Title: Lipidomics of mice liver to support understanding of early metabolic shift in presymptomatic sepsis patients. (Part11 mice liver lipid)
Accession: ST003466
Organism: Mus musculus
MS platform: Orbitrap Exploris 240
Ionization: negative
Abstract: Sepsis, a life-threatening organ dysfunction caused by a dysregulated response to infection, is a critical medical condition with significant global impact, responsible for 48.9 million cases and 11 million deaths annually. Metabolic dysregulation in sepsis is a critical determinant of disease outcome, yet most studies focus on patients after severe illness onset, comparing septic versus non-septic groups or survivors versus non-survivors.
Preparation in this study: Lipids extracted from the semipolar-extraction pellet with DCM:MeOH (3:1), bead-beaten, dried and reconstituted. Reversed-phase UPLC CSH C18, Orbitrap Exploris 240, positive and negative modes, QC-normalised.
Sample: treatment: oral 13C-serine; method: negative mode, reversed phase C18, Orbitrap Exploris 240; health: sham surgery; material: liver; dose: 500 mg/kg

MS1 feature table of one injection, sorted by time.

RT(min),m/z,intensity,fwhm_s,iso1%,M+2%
1.35,728.246,8.4e4,3,-,-
1.35,203.978,7.0e4,13,-,-
1.35,786.258,6.9e4,3,-,-
1.37,229.874,9.1e4,10,-,-
1.37,502.137,6.8e4,18,-,-
1.38,493.133,1.8e5,3,-,-
1.38,581.957,9.2e4,3,-,-
1.40,666.190,7.9e4,4,-,-
1.40,572.384,7.5e4,4,-,-
1.40,447.064,7.1e4,4,-,-
1.41,582.236,2.9e5,4,27,-
1.41,203.087,2.5e5,4,-,-
1.41,520.266,2.2e5,4,48,-
1.41,620.093,1.7e5,4,-,-
1.41,619.017,1.7e5,3,58,30
1.41,224.027,1.6e5,4,-,-
1.41,650.223,1.4e5,3,-,-
1.41,241.057,1.4e5,3,-,-
1.41,604.043,1.3e5,3,-,-
1.41,592.362,1.2e5,4,-,-
1.41,568.247,1.2e5,4,-,-
1.41,201.071,1.1e5,4,-,-
1.41,588.252,1.1e5,3,-,-
1.41,703.348,1.0e5,3,-,-
1.41,616.095,7.8e4,3,-,-
1.41,641.377,7.6e4,4,-,-
1.41,446.906,7.3e4,4,-,-
1.41,592.100,7.0e4,4,-,-
1.41,674.025,6.8e4,3,-,-
1.42,589.976,4.5e5,4,34,18
1.42,976.150,4.3e5,3,86,83
1.42,645.992,4.3e5,4,49,58
1.42,645.072,3.4e5,5,43,35
1.42,549.090,3.3e5,3,45,101
1.42,373.045,2.8e5,3,-,-
1.42,1014.124,2.6e5,3,71,-
1.42,593.097,2.6e5,4,47,38
1.42,1012.127,2.2e5,3,100,-
1.42,497.092,2.2e5,3,-,-
1.42,733.046,1.9e5,3,-,-
